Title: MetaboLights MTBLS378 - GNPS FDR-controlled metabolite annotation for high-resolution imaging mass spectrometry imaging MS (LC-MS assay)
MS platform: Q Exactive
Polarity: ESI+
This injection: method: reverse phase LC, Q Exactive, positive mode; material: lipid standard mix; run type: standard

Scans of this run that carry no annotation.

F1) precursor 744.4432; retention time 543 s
Very strong, 50-100%:
184.0733
Medium, 5-20%:
86.0970 726.4332
Weak, 0-5%:
124.9999

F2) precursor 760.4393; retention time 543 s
Very strong, 50-100%:
184.0734
Medium, 5-20%:
86.0970 124.9999 185.0769 743.4323

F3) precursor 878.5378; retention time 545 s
Very strong, 50-100%:
184.0732
Strong, 20-50%:
878.5391
Medium, 5-20%:
86.0969
Weak, 0-5%:
124.9999

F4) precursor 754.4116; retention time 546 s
Very strong, 50-100%:
184.0734
Medium, 5-20%:
86.0971
Weak, 0-5%:
125.0001

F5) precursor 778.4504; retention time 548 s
Very strong, 50-100%:
184.0734
Medium, 5-20%:
86.0970 125.0000 778.4492
Weak, 0-5%:
760.4415

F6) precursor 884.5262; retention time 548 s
Very strong, 50-100%:
184.0734 884.5223
Strong, 20-50%:
86.0970
Medium, 5-20%:
146.9819 185.0771 613.3715 701.4596

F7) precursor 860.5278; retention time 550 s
Very strong, 50-100%:
184.0733
Strong, 20-50%:
860.5273
Medium, 5-20%:
86.0970
Weak, 0-5%:
124.9999

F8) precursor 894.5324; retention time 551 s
Very strong, 50-100%:
184.0732
Strong, 20-50%:
894.5439
Medium, 5-20%:
86.0969
Weak, 0-5%:
124.9998

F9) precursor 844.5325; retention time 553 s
Very strong, 50-100%:
184.0734
Strong, 20-50%:
844.5319
Medium, 5-20%:
86.0970 124.9999
Weak, 0-5%:
826.5221

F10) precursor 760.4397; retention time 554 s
Very strong, 50-100%:
184.0734
Medium, 5-20%:
86.0970 185.0769
Weak, 0-5%:
125.0001 743.4343

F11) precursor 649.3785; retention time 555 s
Very strong, 50-100%:
184.0733
Medium, 5-20%:
86.0971 125.0000 185.0768 649.3782

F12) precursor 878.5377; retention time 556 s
Very strong, 50-100%:
184.0733
Strong, 20-50%:
878.5392
Medium, 5-20%:
86.0969
Weak, 0-5%:
124.9998

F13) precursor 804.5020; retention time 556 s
Very strong, 50-100%:
184.0733
Medium, 5-20%:
86.0970 125.0001 804.4971

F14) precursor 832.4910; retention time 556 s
Very strong, 50-100%:
184.0733
Medium, 5-20%:
86.0970
Weak, 0-5%:
124.9999

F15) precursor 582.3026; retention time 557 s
Very strong, 50-100%:
71.0391 184.0733 582.3021
Medium, 5-20%:
154.1214 171.0211 299.9454

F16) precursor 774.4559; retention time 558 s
Very strong, 50-100%:
184.0734
Medium, 5-20%:
86.0970 774.4600
Weak, 0-5%:
125.0000 756.4449

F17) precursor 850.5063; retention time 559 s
Very strong, 50-100%:
184.0733
Medium, 5-20%:
86.0970 124.9999 185.0770 850.5135

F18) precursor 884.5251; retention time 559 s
Very strong, 50-100%:
184.0734 884.5219
Strong, 20-50%:
86.0970
Medium, 5-20%:
124.9997 185.0768 613.3707 701.4594
Weak, 0-5%:
146.9819

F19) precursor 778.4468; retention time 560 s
Very strong, 50-100%:
184.0733
Medium, 5-20%:
86.0970 125.0000 778.4536
Weak, 0-5%:
185.0766

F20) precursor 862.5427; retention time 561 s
Very strong, 50-100%:
184.0733
Strong, 20-50%:
862.5413
Medium, 5-20%:
86.0970 124.9999
Weak, 0-5%:
844.5315

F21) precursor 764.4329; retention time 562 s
Very strong, 50-100%:
184.0733
Medium, 5-20%:
86.0970 125.0000
Weak, 0-5%:
185.0768

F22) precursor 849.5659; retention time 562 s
Very strong, 50-100%:
184.0734
Medium, 5-20%:
86.0970 185.0770 831.5566
Weak, 0-5%:
125.0000

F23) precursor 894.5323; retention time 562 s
Very strong, 50-100%:
184.0732
Medium, 5-20%:
86.0969
Weak, 0-5%:
124.9998

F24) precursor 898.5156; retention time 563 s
Very strong, 50-100%:
184.0734
Strong, 20-50%:
898.5175
Medium, 5-20%:
86.0970
Weak, 0-5%:
125.0000 185.0770

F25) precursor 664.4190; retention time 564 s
Very strong, 50-100%:
184.0734
Strong, 20-50%:
664.4191
Medium, 5-20%:
86.0971
Weak, 0-5%:
125.0000

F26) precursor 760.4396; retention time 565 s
Very strong, 50-100%:
184.0734
Medium, 5-20%:
86.0970 125.0001 185.0767 743.4335

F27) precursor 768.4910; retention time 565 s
Very strong, 50-100%:
184.0734
Medium, 5-20%:
86.0970 124.9999 585.4278 768.4966
Weak, 0-5%:
185.0765

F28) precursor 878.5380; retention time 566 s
Very strong, 50-100%:
184.0733
Strong, 20-50%:
878.5396
Medium, 5-20%:
86.0970
Weak, 0-5%:
124.9999

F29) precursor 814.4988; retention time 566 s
Very strong, 50-100%:
184.0734
Strong, 20-50%:
814.4973
Medium, 5-20%:
86.0971 124.9999 631.4310

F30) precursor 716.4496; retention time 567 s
Very strong, 50-100%:
184.0735
Strong, 20-50%:
716.4488
Medium, 5-20%:
70.9694 70.9736 86.0971 698.4465

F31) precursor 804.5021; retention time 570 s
Very strong, 50-100%:
184.0734
Medium, 5-20%:
86.0970 804.5013
Weak, 0-5%:
125.0000

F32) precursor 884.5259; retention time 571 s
Very strong, 50-100%:
184.0733 884.5230
Strong, 20-50%:
86.0970
Medium, 5-20%:
146.9819 185.0769 613.3708 701.4607
Weak, 0-5%:
124.9999

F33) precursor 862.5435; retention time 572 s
Very strong, 50-100%:
184.0732
Strong, 20-50%:
862.5418
Medium, 5-20%:
86.0969 124.9999
Weak, 0-5%:
844.5322

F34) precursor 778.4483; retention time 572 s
Very strong, 50-100%:
184.0734
Medium, 5-20%:
86.0970 125.0000 778.4537
Weak, 0-5%:
185.0770

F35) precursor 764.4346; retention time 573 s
Very strong, 50-100%:
184.0735
Medium, 5-20%:
86.0973 462.8266 723.8309 764.4352
Weak, 0-5%:
77.9710

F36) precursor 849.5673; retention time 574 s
Very strong, 50-100%:
184.0734
Medium, 5-20%:
86.0970 125.0000 185.0769 831.5565

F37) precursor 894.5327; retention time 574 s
Very strong, 50-100%:
184.0732
Medium, 5-20%:
86.0970 124.9999

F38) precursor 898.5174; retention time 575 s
Very strong, 50-100%:
184.0734
Strong, 20-50%:
898.5188
Medium, 5-20%:
86.0970 124.9999
Weak, 0-5%:
185.0767

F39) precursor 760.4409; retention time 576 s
Very strong, 50-100%:
184.0734
Medium, 5-20%:
86.0970 125.0000 185.0768

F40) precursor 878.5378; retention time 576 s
Very strong, 50-100%:
184.0732
Strong, 20-50%:
878.5386
Medium, 5-20%:
86.0969
Weak, 0-5%:
124.9998

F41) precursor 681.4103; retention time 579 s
Very strong, 50-100%:
184.0733
Medium, 5-20%:
86.0970 124.9999 185.0769 186.0778

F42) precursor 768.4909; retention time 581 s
Very strong, 50-100%:
184.0734
Medium, 5-20%:
86.0970 125.0000 585.4261 768.4989

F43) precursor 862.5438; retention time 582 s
Very strong, 50-100%:
184.0734
Strong, 20-50%:
862.5427
Medium, 5-20%:
86.0970 124.9999

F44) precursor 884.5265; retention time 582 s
Very strong, 50-100%:
184.0734 884.5239
Strong, 20-50%:
86.0970
Medium, 5-20%:
124.9999 146.9818 185.0768 613.3712

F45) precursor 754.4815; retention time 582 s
Very strong, 50-100%:
184.0734
Medium, 5-20%:
86.0970
Weak, 0-5%:
125.0001

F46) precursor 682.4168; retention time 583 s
Very strong, 50-100%:
184.0734
Medium, 5-20%:
86.0970 125.0003 185.0776

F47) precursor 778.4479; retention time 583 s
Very strong, 50-100%:
184.0733
Medium, 5-20%:
86.0972

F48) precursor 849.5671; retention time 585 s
Very strong, 50-100%:
184.0734
Medium, 5-20%:
86.0970 185.0769 831.5574
Weak, 0-5%:
125.0000

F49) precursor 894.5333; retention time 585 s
Very strong, 50-100%:
184.0732
Strong, 20-50%:
894.5438
Medium, 5-20%:
86.0969 124.9998

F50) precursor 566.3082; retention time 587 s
Very strong, 50-100%:
184.0733
Strong, 20-50%:
566.3112
Medium, 5-20%:
86.0969 125.0006
Weak, 0-5%:
212.1092 226.0322 241.1528 348.0145 427.0693

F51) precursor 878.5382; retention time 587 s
Very strong, 50-100%:
184.0732
Strong, 20-50%:
878.5383
Medium, 5-20%:
86.0970
Weak, 0-5%:
124.9999

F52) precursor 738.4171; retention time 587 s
Very strong, 50-100%:
184.0735
Strong, 20-50%:
738.4102
Medium, 5-20%:
86.0970

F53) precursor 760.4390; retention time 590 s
Very strong, 50-100%:
184.0733
Medium, 5-20%:
86.0970 125.0000 185.0770

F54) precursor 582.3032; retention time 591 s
Very strong, 50-100%:
184.0734
Strong, 20-50%:
582.3012
Medium, 5-20%:
86.0970
Weak, 0-5%:
125.0000

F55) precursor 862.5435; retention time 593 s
Very strong, 50-100%:
184.0733
Strong, 20-50%:
862.5429
Medium, 5-20%:
86.0970 124.9999

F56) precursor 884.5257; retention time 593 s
Very strong, 50-100%:
184.0733 884.5245
Strong, 20-50%:
86.0970 613.3710
Medium, 5-20%:
124.9999 146.9817 185.0769

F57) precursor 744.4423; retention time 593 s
Very strong, 50-100%:
184.0733
Medium, 5-20%:
86.0970 125.0000 744.4420
Weak, 0-5%:
726.4337

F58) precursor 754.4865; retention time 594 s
Very strong, 50-100%:
184.0734
Medium, 5-20%:
86.0970 754.4871
Weak, 0-5%:
125.0000

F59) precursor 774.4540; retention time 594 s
Very strong, 50-100%:
184.0733
Medium, 5-20%:
86.0970 124.9999

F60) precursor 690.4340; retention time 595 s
Very strong, 50-100%:
184.0734
Strong, 20-50%:
690.4330
Medium, 5-20%:
86.0970
Weak, 0-5%:
125.0000

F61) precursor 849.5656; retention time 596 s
Very strong, 50-100%:
184.0734
Medium, 5-20%:
86.0970 125.0000 185.0769 831.5560 849.5535

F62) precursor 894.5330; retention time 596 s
Very strong, 50-100%:
184.0733
Strong, 20-50%:
894.5420
Medium, 5-20%:
86.0970 124.9999

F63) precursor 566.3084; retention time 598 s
Very strong, 50-100%:
184.0733
Strong, 20-50%:
566.3075
Medium, 5-20%:
86.0970
Weak, 0-5%:
124.9998
